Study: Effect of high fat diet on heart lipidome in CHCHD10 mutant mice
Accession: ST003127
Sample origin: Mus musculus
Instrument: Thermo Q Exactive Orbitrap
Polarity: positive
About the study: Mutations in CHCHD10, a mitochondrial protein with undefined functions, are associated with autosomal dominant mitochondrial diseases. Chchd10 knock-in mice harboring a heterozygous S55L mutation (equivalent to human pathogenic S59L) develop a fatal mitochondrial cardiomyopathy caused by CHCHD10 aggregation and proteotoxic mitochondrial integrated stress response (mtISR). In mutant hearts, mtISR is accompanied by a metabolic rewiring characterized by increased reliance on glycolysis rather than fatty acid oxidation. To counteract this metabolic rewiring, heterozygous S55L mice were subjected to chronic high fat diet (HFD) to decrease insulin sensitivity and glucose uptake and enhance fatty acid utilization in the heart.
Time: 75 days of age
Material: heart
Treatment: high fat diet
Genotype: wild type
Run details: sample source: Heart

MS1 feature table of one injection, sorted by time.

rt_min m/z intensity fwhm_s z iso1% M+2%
22.67 1186.7669 2.5e5 9 - - -
22.69 784.6423 1.9e6 8 1 54 -
22.69 341.3045 1.6e6 12 1 25 -
22.69 633.5797 1.5e6 9 1 38 -
22.69 874.7217 1.3e6 14 1 53 24
22.69 895.7383 8.1e5 17 1 67 -
22.69 702.6373 5.2e5 7 - - -
22.69 572.5245 3.5e5 26 - - -
22.69 900.7399 3.3e5 13 - - -
22.71 620.7060 4.7e6 9 1 49 9
22.71 642.6027 4.3e6 10 1 46 11
22.71 607.5644 3.7e6 10 1 49 -
22.71 783.6910 5.5e5 9 - - -
22.71 696.6390 5.2e5 12 - - -
22.71 369.3359 4.8e5 8 - - -
22.71 770.5307 4.6e5 9 - - -
22.71 686.6137 4.4e5 10 - - -
22.71 643.5282 4.1e5 10 - - -
22.71 901.8029 3.7e5 13 - - -
22.71 714.5076 2.5e5 10 - - -
22.71 512.4164 2.4e5 7 - - -
22.73 869.7218 1.3e6 17 1 62 -
22.73 720.6505 1.0e6 8 1 48 -
22.73 712.6823 6.2e5 8 1 47 -
22.73 591.5707 5.8e5 8 1 55 -
22.73 639.6491 5.5e5 7 - - -
22.73 1015.7904 4.2e5 9 - - -
22.73 676.5375 3.5e5 9 - - -
22.73 340.2922 3.2e5 14 - - -
22.74 912.7641 1.8e6 23 1 63 -
22.74 587.5040 1.6e6 9 1 42 -
22.74 708.6973 7.6e5 7 - - -
22.74 682.6700 7.2e5 8 1 42 -
22.74 609.5804 6.9e5 7 1 50 -
22.74 565.5549 5.0e5 5 - - -
22.74 723.7312 4.7e5 8 - - -
22.74 675.5351 4.1e5 13 - - -
22.76 651.5340 3.2e6 10 1 49 -
22.76 855.7424 1.9e6 13 1 66 -
22.76 881.7577 1.4e6 15 1 67 -
22.76 737.7470 1.0e6 8 1 57 -
22.76 751.7649 9.4e5 8 1 59 -
22.76 694.6812 7.4e5 6 1 53 -
22.76 696.6130 5.3e5 8 1 47 -
22.76 583.5675 4.4e5 8 - - -
22.76 673.5158 4.2e5 6 - - -
22.76 660.5566 3.9e5 13 - - -
22.76 1042.8167 3.7e5 7 - - -
22.76 658.6478 3.6e5 9 - - -
22.76 898.7855 3.2e5 10 - - -
22.76 700.2557 3.0e5 5 - - -
22.76 438.3782 2.5e5 10 - - -
22.76 824.7316 2.5e5 19 - - -
22.76 943.8132 2.4e5 13 - - -
22.78 891.7830 2.7e6 13 - - -
22.78 1032.8202 1.5e6 7 1 64 -
22.78 917.7986 1.5e6 16 - - -
22.78 760.6435 1.5e6 24 1 49 -
22.78 1130.3147 1.4e6 7 1 61 42
22.78 933.7925 1.3e6 14 - - -
22.78 884.7327 1.3e6 13 1 53 -
22.78 1128.3145 1.2e6 8 1 96 -
22.78 816.7044 1.2e6 10 - - -
22.78 608.6323 9.7e5 7 1 49 -
22.78 865.7659 7.3e5 21 - - -
22.78 383.3302 6.5e5 14 1 41 -
22.78 722.6268 5.5e5 9 1 42 -
22.78 614.6220 5.4e5 9 - - -
22.78 661.6113 5.3e5 7 - - -
22.78 822.7162 5.1e5 15 1 76 -
22.78 923.7669 4.5e5 9 1 61 -
22.78 613.5178 4.5e5 8 1 58 -
22.78 605.5817 3.8e5 9 - - -
22.78 742.6126 3.6e5 7 - - -
22.78 570.5444 3.5e5 7 - - -
22.78 903.8186 3.4e5 15 1 81 -
22.78 699.2557 3.2e5 17 - - -
22.78 482.4053 3.1e5 12 - - -
22.78 830.7264 3.0e5 12 - - -
22.78 681.4848 2.9e5 6 - - -
22.78 850.7834 2.8e5 13 - - -
22.78 773.6511 2.6e5 9 - - -
22.78 1156.1010 2.6e5 17 - - -
22.78 495.4039 2.6e5 6 - - -
22.78 785.5880 2.4e5 17 - - -
22.80 872.7080 2.4e6 7 1 68 -
22.80 635.5948 5.8e5 9 1 40 -
22.80 548.4741 5.0e5 10 - - -
22.80 958.8032 4.6e5 16 1 84 -
22.80 617.5844 3.5e5 6 - - -
22.80 683.6365 3.3e5 12 - - -
22.80 629.5858 3.2e5 7 - - -
22.82 796.7006 1.9e6 8 1 42 12
22.82 786.6588 1.7e6 14 - - -
22.82 944.7384 4.3e5 10 1 74 -
22.82 742.4991 2.8e5 15 - - -
22.82 564.4279 2.4e5 13 - - -
22.82 536.1648 2.4e5 12 - - -
22.84 886.7481 2.5e6 20 1 54 -
22.84 835.7194 1.2e6 21 - - -
